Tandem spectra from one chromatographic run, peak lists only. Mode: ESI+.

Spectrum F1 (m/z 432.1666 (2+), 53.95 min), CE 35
366.9850 100
553.3233 68
311.1970 30
277.1487 21
181.0429 20
423.2685 16
358.3005 13
552.3625 12
422.5505 12
293.2830 12
587.2867 11
394.2530 8
162.9378 7
357.3459 6

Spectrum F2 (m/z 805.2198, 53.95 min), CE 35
519.2297 100
271.0726 95
787.4033 36
657.3041 25
786.3621 19
581.2825 18
557.3063 15
675.2080 13
389.4407 9
313.0594 7
390.4105 7
674.1597 6
553.1346 6
324.1879 6

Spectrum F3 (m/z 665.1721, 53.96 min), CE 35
285.1777 100
533.2303 53
579.1833 9
447.1489 6
647.0609 4
489.2030 3

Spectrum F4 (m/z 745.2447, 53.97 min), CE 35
271.0830 100
727.2591 65
597.2432 36
433.1441 22
583.2493 14
728.3382 13
272.0785 13
598.3267 9
615.2386 8
709.1913 8
579.3571 8
435.2426 5
669.3834 5
434.2068 5

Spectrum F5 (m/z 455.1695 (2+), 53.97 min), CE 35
439.3185 100
381.2020 50
311.2081 45
767.2098 36
437.2899 28
390.3051 27
417.2533 24
599.2040 22
374.2855 17
446.3344 14
381.8845 13
768.2367 12
567.2468 9
430.1865 8

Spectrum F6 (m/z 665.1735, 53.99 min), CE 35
285.1007 100
533.1640 45
579.1290 10
447.1855 5
489.2338 5
242.1411 3

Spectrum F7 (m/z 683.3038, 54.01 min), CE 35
503.3754 100
499.3191 46
665.4018 45
369.2919 30
319.3544 24
639.5220 19
498.5878 19
459.3990 17
553.2843 14
485.2971 14
439.3370 14
329.2299 10
502.3433 10
347.1534 9

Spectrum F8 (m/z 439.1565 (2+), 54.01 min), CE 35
365.0867 100
374.0468 59
401.0570 22
311.1349 22
430.0425 16
421.3578 16
567.3132 13
365.7726 6
310.1259 6
747.3337 5
569.3755 4
419.3653 4
374.8118 4
599.2739 3

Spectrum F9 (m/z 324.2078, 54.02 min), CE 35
268.1517 100
212.0988 3

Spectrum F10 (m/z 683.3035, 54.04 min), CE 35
503.3727 100
499.3148 65
665.3969 46
369.2825 31
459.3696 26
319.3115 24
639.4685 15
329.2031 14
664.4624 11
485.3038 11
502.3503 9
415.4007 9
553.3451 8
439.4097 7

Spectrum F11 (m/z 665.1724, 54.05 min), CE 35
285.0967 100
533.2511 43
579.2083 7
447.2142 4
489.2149 4
242.1808 3

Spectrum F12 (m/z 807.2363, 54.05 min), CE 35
519.1608 100
271.0751 80
559.3925 11
789.4003 11
788.5109 8
520.2197 5
659.3707 4
658.3641 4
433.0920 4
645.3546 3

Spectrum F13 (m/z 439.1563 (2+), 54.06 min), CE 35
365.1042 100
374.0573 36
401.0786 15
311.2357 10
430.2161 8
365.7310 7
421.3769 7
567.2537 7
322.0546 6
599.2492 4
310.3857 4
374.8555 4
725.2698 3
130.8811 3

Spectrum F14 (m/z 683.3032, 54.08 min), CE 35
503.4046 100
499.3184 71
665.4664 39
369.2668 33
319.2438 28
459.3694 21
639.4719 17
329.2744 15
485.4080 13
664.5598 12
439.2294 12
498.3700 11
553.4321 9
415.4051 8

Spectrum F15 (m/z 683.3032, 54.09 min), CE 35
503.3654 100
499.2576 88
665.4018 47
504.3779 33
369.2437 31
639.4370 26
319.2674 24
459.3398 22
500.2996 21
329.3148 15
666.4928 14
485.3292 13
439.2741 11
553.3704 10

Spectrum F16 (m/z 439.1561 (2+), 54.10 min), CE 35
365.0695 100
374.0339 25
401.0675 13
311.1560 11
430.0988 8
567.1891 5
365.8071 5
322.0323 5
595.2731 4
421.3885 4
599.3426 4

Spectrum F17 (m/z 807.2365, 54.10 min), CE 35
271.0502 100
519.1006 89
559.2603 19
789.3734 15
788.4596 12
658.2083 6
659.2380 4
645.4250 4
520.1099 4
676.3268 4

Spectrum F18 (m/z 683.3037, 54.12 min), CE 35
503.3672 100
499.2741 76
665.3774 42
369.2893 29
504.3599 27
319.2210 25
639.4639 24
459.3531 22
500.4116 16
329.2261 14
666.4252 12
439.3154 11
485.3145 10
553.4415 9

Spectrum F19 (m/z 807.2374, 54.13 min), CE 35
271.1109 100
519.1271 98
789.3394 15
559.3543 14
788.4171 7
645.3965 6
658.3480 5
775.3702 4
541.3573 3
676.2292 3
433.1360 3
582.4578 3

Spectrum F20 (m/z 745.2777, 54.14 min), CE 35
727.3476 100
726.3765 36
597.4119 28
709.4215 24
271.1852 21
596.5034 13
579.3916 8
708.4119 8
433.1502 7
417.3461 7
547.3459 6
615.4504 5
614.5333 5
578.3376 4

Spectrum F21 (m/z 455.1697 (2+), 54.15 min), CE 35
381.1315 100
437.2917 36
439.1625 36
311.1091 27
390.1459 21
599.3787 19
417.0650 17
469.1931 11
767.1987 11
365.1004 9
338.0954 7
419.3393 6
446.3917 6
310.0615 5

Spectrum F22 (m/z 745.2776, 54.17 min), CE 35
727.3541 100
726.5641 37
709.4352 30
597.3328 23
271.1805 10
708.4272 9
579.3198 7
596.4608 7
417.3192 5
547.3311 4
433.2568 4
614.3548 4

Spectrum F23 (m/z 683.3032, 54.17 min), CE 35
503.3561 100
499.2738 76
665.4054 43
369.2946 29
504.3530 26
639.3560 26
500.3633 22
319.2476 22
459.3245 20
329.2593 13
666.4092 13
439.3635 10
485.3552 10
553.4288 10

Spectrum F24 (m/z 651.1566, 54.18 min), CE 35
271.0567 100
519.1446 52
520.1458 32
272.1070 26
565.1978 6
433.1132 5
475.1913 4
566.1911 3

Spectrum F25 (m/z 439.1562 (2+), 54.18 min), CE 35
365.2948 100
374.2453 23
401.3071 10
311.1875 8
430.1858 5
322.0948 3

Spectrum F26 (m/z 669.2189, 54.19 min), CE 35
650.9072 100
323.2592 22
341.2222 13
489.4000 11
488.3225 10
651.6706 9
625.5904 9
474.9896 7
620.8823 7
439.5335 7
638.0801 7
357.2177 6
483.2852 6
603.8922 6

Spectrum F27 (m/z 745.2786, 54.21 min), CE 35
727.3809 100
709.3717 33
726.5344 29
597.3387 19
579.3649 7
708.4482 7
417.2324 6
596.3259 6
547.4283 6
271.1602 4

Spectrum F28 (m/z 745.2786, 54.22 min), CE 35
727.3284 100
709.3210 28
597.2816 14
728.3885 11
579.2978 6
417.2942 4
547.4322 4
710.3837 3

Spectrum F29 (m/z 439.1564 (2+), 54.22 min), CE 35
365.5732 100
366.2567 43
374.5957 31
311.2014 12
375.2231 12
401.5470 10
430.6161 6
322.5178 6
402.2737 5
421.3799 4
569.2493 4
301.0372 4

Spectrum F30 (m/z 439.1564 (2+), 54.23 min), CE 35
365.2766 100
374.0925 19
401.2833 10
311.1273 7
430.2812 7
374.7706 5
322.3109 4
567.2776 3

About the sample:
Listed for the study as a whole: Petroselinum crispum, blank sample
Mass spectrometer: LTQ-FT (Thermo Fisher Scientific)
Sample: cultivar: Paramount; tissue: root; treatment: cultivation shelf grown, 15N labeled
Data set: LC-MS analysis of parsley
